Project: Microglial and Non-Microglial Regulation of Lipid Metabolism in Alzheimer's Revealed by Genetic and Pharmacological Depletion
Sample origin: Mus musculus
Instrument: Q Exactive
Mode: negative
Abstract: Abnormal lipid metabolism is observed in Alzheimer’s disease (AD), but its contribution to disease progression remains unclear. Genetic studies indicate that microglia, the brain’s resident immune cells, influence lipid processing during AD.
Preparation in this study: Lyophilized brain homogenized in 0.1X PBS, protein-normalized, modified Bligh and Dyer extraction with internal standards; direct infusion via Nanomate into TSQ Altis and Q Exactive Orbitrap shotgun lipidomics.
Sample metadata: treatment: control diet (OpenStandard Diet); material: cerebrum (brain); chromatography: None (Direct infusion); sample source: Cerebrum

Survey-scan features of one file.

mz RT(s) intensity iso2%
859.523 3 3.0e3 -
888.557 3 4.2e3 -
683.309 3 3.8e3 -
821.515 3 2.9e3 -
653.383 3 2.6e3 -
834.622 3 2.5e3 -
756.381 4 2.6e3 -
738.502 4 2.0e3 -
663.423 4 4.1e3 -
882.528 4 3.8e3 -
585.363 4 3.4e3 -
807.548 4 3.0e3 -
886.843 4 3.0e3 -
773.532 4 2.8e3 -
640.274 4 2.7e3 -
802.559 4 2.6e3 -
564.043 4 2.6e3 -
556.209 4 2.4e3 -
873.512 4 2.4e3 -
814.559 4 2.3e3 -
808.512 4 2.2e3 -
758.532 4 2.1e3 -
721.501 4 2.1e3 -
727.507 4 2.0e3 -
624.278 4 1.8e3 -
884.536 5 1.3e4 -
572.307 5 8.8e3 -
593.128 5 5.0e3 -
797.532 5 4.3e3 -
674.483 5 4.0e3 -
762.506 5 3.8e3 -
878.497 5 3.7e3 -
822.542 5 3.1e3 -
876.586 5 3.1e3 -
973.782 5 3.0e3 -
856.537 5 3.0e3 -
726.543 5 3.0e3 -
893.620 5 2.9e3 -
892.644 5 2.9e3 -
852.574 5 2.7e3 -
695.476 5 2.7e3 -
748.987 5 2.7e3 -
812.538 5 2.7e3 -
792.387 5 2.7e3 -
876.622 5 2.6e3 -
800.543 5 2.6e3 -
794.546 5 2.6e3 -
692.412 5 2.5e3 -
805.520 5 2.5e3 -
736.439 5 2.4e3 -
723.495 5 2.3e3 -
892.533 5 2.1e3 -
700.526 5 1.7e3 -
844.642 5 1.5e3 -
697.018 5 1.4e3 -
708.436 5 2.4e3 -
728.558 6 1.2e3 -
841.501 6 1.1e3 -
948.480 6 1.6e3 -
920.612 6 1.4e3 -
900.530 6 1.3e3 -
664.426 6 9.8e2 -
788.974 7 1.1e3 -
616.203 7 1.5e3 -
616.175 8 1.8e3 -
759.536 8 1.0e3 -
784.440 8 9.6e2 -
582.435 8 9.2e2 -
809.516 8 1.7e3 -
693.416 8 1.2e3 -
649.041 8 8.9e2 -
854.553 9 1.2e3 -
736.484 9 1.2e3 -
654.289 9 1.2e3 -
744.407 9 1.1e3 -
585.268 9 9.9e2 -
622.334 9 9.4e2 -
741.381 9 9.2e2 -
814.449 9 8.3e2 -
749.530 9 7.7e2 -
723.370 9 1.4e3 -
609.948 9 1.2e3 -
782.533 9 1.2e3 -
753.381 9 1.1e3 -
637.370 9 1.1e3 -
826.937 9 7.6e2 -
692.376 10 1.6e3 -
725.491 10 1.4e3 -
616.138 10 1.3e3 -
798.536 10 1.2e3 -
795.549 10 1.1e3 -
608.284 10 2.9e3 -
987.840 10 1.3e3 -
709.370 10 1.2e3 -
781.518 10 1.2e3 -
761.492 10 1.2e3 -
675.302 10 1.2e3 -
683.002 10 1.1e3 -
634.946 10 1.1e3 -
787.567 10 9.6e2 -
